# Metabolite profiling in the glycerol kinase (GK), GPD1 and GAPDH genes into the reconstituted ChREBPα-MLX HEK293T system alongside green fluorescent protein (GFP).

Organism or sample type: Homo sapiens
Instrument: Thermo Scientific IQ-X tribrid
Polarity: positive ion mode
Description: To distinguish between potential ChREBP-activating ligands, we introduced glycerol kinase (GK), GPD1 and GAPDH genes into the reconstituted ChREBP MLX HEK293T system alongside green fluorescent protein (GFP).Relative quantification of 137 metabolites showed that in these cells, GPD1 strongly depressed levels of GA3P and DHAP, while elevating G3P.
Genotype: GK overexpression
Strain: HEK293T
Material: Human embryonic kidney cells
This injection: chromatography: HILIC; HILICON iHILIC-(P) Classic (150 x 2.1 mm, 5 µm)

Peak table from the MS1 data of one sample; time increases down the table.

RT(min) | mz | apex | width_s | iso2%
1.76 | 151.112 | 3.1e5 | 21 | -
1.76 | 237.112 | 2.8e5 | 10 | -
1.76 | 748.548 | 2.7e5 | 6 | -
1.76 | 360.202 | 2.5e5 | 13 | -
1.76 | 155.070 | 2.3e5 | 27 | -
1.76 | 187.112 | 1.7e5 | 6 | -
1.76 | 149.096 | 1.7e5 | 21 | -
1.76 | 133.101 | 1.7e5 | 16 | -
1.76 | 93.070 | 1.6e5 | 21 | -
1.76 | 637.275 | 1.5e5 | 10 | -
1.76 | 264.144 | 1.4e5 | 21 | -
1.76 | 233.117 | 1.4e5 | 13 | -
1.76 | 231.123 | 1.4e5 | 18 | -
1.76 | 343.175 | 1.3e5 | 16 | -
1.76 | 148.043 | 1.3e5 | 6 | -
1.76 | 359.207 | 1.2e5 | 15 | -
1.76 | 189.127 | 1.2e5 | 13 | -
1.76 | 187.127 | 1.1e5 | 39 | -
1.76 | 371.207 | 1.1e5 | 9 | -
1.76 | 159.117 | 9.8e4 | 12 | -
1.79 | 157.086 | 5.7e5 | 6 | -
1.79 | 213.149 | 5.2e5 | 13 | -
1.79 | 313.165 | 4.3e5 | 12 | -
1.79 | 209.154 | 4.3e5 | 10 | -
1.79 | 190.053 | 3.8e5 | 6 | -
1.79 | 99.044 | 3.8e5 | 9 | -
1.79 | 215.092 | 3.5e5 | 6 | -
1.79 | 279.094 | 3.4e5 | 16 | -
1.79 | 273.170 | 3.1e5 | 13 | -
1.79 | 287.186 | 3.1e5 | 10 | -
1.79 | 376.234 | 2.8e5 | 10 | -
1.79 | 232.155 | 2.7e5 | 12 | -
1.79 | 261.133 | 2.6e5 | 6 | -
1.79 | 135.117 | 2.4e5 | 13 | -
1.79 | 125.060 | 1.9e5 | 28 | -
1.79 | 153.127 | 1.9e5 | 9 | -
1.79 | 191.107 | 1.8e5 | 21 | -
1.79 | 298.186 | 1.8e5 | 6 | -
1.79 | 175.112 | 1.7e5 | 15 | -
1.79 | 191.143 | 1.5e5 | 12 | -
1.79 | 135.081 | 1.4e5 | 16 | -
1.79 | 127.112 | 1.4e5 | 15 | -
1.79 | 341.159 | 1.2e5 | 27 | -
1.79 | 303.180 | 1.1e5 | 18 | -
1.79 | 95.049 | 9.5e4 | 10 | -
1.81 | 278.160 | 6.5e5 | 7 | -
1.81 | 139.112 | 5.9e5 | 15 | -
1.81 | 227.164 | 5.8e5 | 6 | -
1.81 | 466.330 | 5.7e5 | 6 | -
1.81 | 109.065 | 5.7e5 | 12 | -
1.81 | 215.128 | 5.5e5 | 7 | -
1.81 | 237.133 | 4.8e5 | 7 | -
1.81 | 199.097 | 4.8e5 | 21 | -
1.81 | 109.101 | 4.6e5 | 18 | -
1.81 | 273.133 | 4.6e5 | 7 | -
1.81 | 101.060 | 4.1e5 | 15 | -
1.81 | 273.091 | 3.8e5 | 7 | -
1.81 | 311.090 | 2.8e5 | 4 | -
1.81 | 107.086 | 2.6e5 | 24 | -
1.81 | 275.149 | 2.3e5 | 6 | -
1.81 | 228.123 | 2.3e5 | 7 | -
1.81 | 514.288 | 2.2e5 | 6 | -
1.81 | 119.086 | 1.8e5 | 19 | -
1.81 | 111.044 | 1.6e5 | 27 | -
1.81 | 87.044 | 1.6e5 | 6 | -
1.81 | 113.096 | 1.6e5 | 10 | -
1.81 | 262.111 | 1.5e5 | 9 | -
1.81 | 406.244 | 1.5e5 | 6 | -
1.81 | 283.094 | 1.3e5 | 9 | -
1.81 | 259.118 | 1.1e5 | 9 | -
1.81 | 295.116 | 1.1e5 | 7 | -
1.81 | 367.174 | 7.1e4 | 7 | -
1.84 | 180.102 | 6.6e5 | 6 | -
1.84 | 259.154 | 6.2e5 | 9 | -
1.84 | 201.112 | 5.7e5 | 6 | -
1.84 | 185.117 | 3.8e5 | 15 | -
1.84 | 127.075 | 3.2e5 | 10 | -
1.84 | 173.117 | 3.2e5 | 9 | -
1.84 | 332.164 | 3.0e5 | 9 | -
1.84 | 198.149 | 2.8e5 | 6 | -
1.84 | 331.176 | 2.8e5 | 7 | -
1.84 | 187.097 | 2.6e5 | 13 | -
1.84 | 151.075 | 2.6e5 | 19 | -
1.84 | 362.218 | 2.6e5 | 12 | -
1.84 | 231.159 | 1.9e5 | 7 | -
1.84 | 317.196 | 1.9e5 | 6 | -
1.84 | 385.245 | 1.9e5 | 10 | -
1.84 | 99.080 | 1.8e5 | 19 | -
1.84 | 289.201 | 1.7e5 | 7 | -
1.84 | 186.058 | 1.7e5 | 6 | -
1.84 | 345.191 | 1.7e5 | 9 | -
1.84 | 253.165 | 1.5e5 | 9 | -
1.84 | 264.181 | 1.4e5 | 12 | -
1.84 | 334.223 | 1.4e5 | 7 | -
1.84 | 237.124 | 1.2e5 | 16 | -
1.84 | 297.110 | 1.2e5 | 9 | -
1.84 | 117.055 | 1.1e5 | 6 | -
1.84 | 121.065 | 9.6e4 | 7 | -
1.84 | 353.158 | 9.1e4 | 7 | -
1.84 | 320.153 | 9.0e4 | 6 | -
1.84 | 137.133 | 8.3e4 | 12 | -
1.86 | 162.058 | 4.4e5 | 7 | -
1.86 | 167.070 | 3.8e5 | 7 | -
1.86 | 254.160 | 3.4e5 | 7 | -
1.86 | 259.170 | 3.2e5 | 7 | -
1.86 | 334.186 | 3.2e5 | 13 | -
1.86 | 202.108 | 2.9e5 | 9 | -
1.86 | 158.081 | 2.8e5 | 6 | -
1.86 | 526.293 | 2.6e5 | 6 | -
1.86 | 314.208 | 2.6e5 | 10 | -
1.86 | 127.056 | 2.5e5 | 6 | -
1.86 | 246.134 | 2.3e5 | 12 | -
1.86 | 285.133 | 2.3e5 | 30 | -
1.86 | 402.234 | 2.2e5 | 6 | -
1.86 | 217.155 | 2.1e5 | 9 | -
1.86 | 312.166 | 1.5e5 | 6 | -
1.86 | 97.101 | 1.4e5 | 7 | -
1.86 | 295.166 | 1.3e5 | 9 | -
1.86 | 224.128 | 1.3e5 | 6 | -
1.86 | 173.081 | 1.0e5 | 10 | -
1.86 | 271.118 | 9.2e4 | 9 | -
1.86 | 141.055 | 7.8e4 | 10 | -
1.89 | 502.293 | 6.6e5 | 7 | -
1.89 | 268.176 | 5.6e5 | 6 | -
1.89 | 675.544 | 5.6e5 | 7 | -
1.89 | 207.138 | 5.0e5 | 18 | -
1.89 | 117.091 | 4.8e5 | 6 | -
1.89 | 302.171 | 3.4e5 | 9 | -
1.89 | 276.144 | 3.0e5 | 12 | -
1.89 | 232.118 | 2.1e5 | 7 | -
1.89 | 278.197 | 1.8e5 | 7 | -
1.89 | 213.124 | 1.7e5 | 9 | -
1.89 | 360.192 | 1.7e5 | 15 | -
1.89 | 131.070 | 1.6e5 | 19 | -
1.89 | 135.102 | 1.1e5 | 7 | -
1.89 | 143.107 | 1.1e5 | 25 | -
1.89 | 210.134 | 8.8e4 | 7 | -
1.89 | 303.217 | 8.8e4 | 7 | -
1.89 | 299.126 | 7.9e4 | 6 | -
1.91 | 212.057 | 5.9e5 | 6 | -
1.91 | 432.281 | 5.1e5 | 6 | -
1.91 | 223.154 | 4.5e5 | 6 | -
1.91 | 163.112 | 3.9e5 | 9 | -
1.91 | 188.128 | 3.2e5 | 10 | -
1.91 | 156.138 | 3.1e5 | 4 | -
1.91 | 171.065 | 2.0e5 | 6 | -
1.91 | 203.128 | 1.4e5 | 6 | -
1.91 | 200.128 | 1.3e5 | 6 | -
1.91 | 196.133 | 7.8e4 | 6 | -
1.91 | 210.113 | 6.3e4 | 24 | -
1.94 | 203.139 | 5.7e5 | 18 | -
1.94 | 202.086 | 4.2e5 | 9 | -
1.94 | 358.208 | 3.9e5 | 7 | -
1.94 | 296.117 | 1.9e5 | 7 | -
1.94 | 244.118 | 1.5e5 | 9 | -
1.94 | 220.155 | 1.2e5 | 6 | -
1.94 | 233.096 | 1.2e5 | 6 | -
1.94 | 239.106 | 9.4e4 | 9 | -
1.94 | 158.118 | 9.1e4 | 9 | -
1.94 | 294.155 | 9.0e4 | 10 | -
1.94 | 359.230 | 6.3e4 | 9 | -
1.94 | 274.111 | 6.2e4 | 12 | -
1.94 | 285.110 | 4.6e4 | 6 | -
1.96 | 327.202 | 6.0e5 | 6 | -
1.96 | 263.139 | 5.4e5 | 12 | -
1.96 | 215.128 | 4.1e5 | 6 | -
1.96 | 144.066 | 3.2e5 | 6 | -
1.96 | 426.359 | 2.7e5 | 4 | -
1.96 | 198.113 | 2.2e5 | 7 | -
1.96 | 176.092 | 2.2e5 | 10 | -
1.96 | 313.105 | 2.1e5 | 6 | -
1.96 | 174.059 | 1.5e5 | 6 | -
1.96 | 368.230 | 1.4e5 | 7 | -
1.96 | 247.154 | 1.3e5 | 10 | -
1.96 | 104.053 | 7.0e4 | 6 | -
1.96 | 168.102 | 6.7e4 | 21 | -
1.96 | 240.098 | 4.3e4 | 6 | -
1.99 | 550.388 | 6.1e5 | 6 | -
1.99 | 452.278 | 4.9e5 | 7 | -
1.99 | 506.361 | 4.8e5 | 7 | -
1.99 | 235.118 | 4.7e5 | 6 | -
1.99 | 436.356 | 3.6e5 | 6 | -
1.99 | 253.128 | 3.5e5 | 6 | -
1.99 | 184.133 | 2.9e5 | 7 | -
1.99 | 179.128 | 2.5e5 | 6 | -
1.99 | 440.314 | 2.5e5 | 6 | -
1.99 | 186.113 | 2.4e5 | 9 | -
1.99 | 306.155 | 2.2e5 | 10 | -
1.99 | 320.171 | 1.8e5 | 27 | -
1.99 | 194.048 | 1.6e5 | 7 | -
1.99 | 202.144 | 1.3e5 | 9 | -
1.99 | 189.124 | 1.3e5 | 6 | -
1.99 | 332.183 | 1.3e5 | 7 | -
1.99 | 328.187 | 1.2e5 | 16 | -
1.99 | 152.107 | 1.0e5 | 6 | -
1.99 | 494.361 | 1.0e5 | 6 | -
1.99 | 371.229 | 9.8e4 | 9 | -
1.99 | 216.069 | 8.7e4 | 10 | -
1.99 | 299.090 | 5.2e4 | 6 | -
1.99 | 172.105 | 4.7e4 | 7 | -
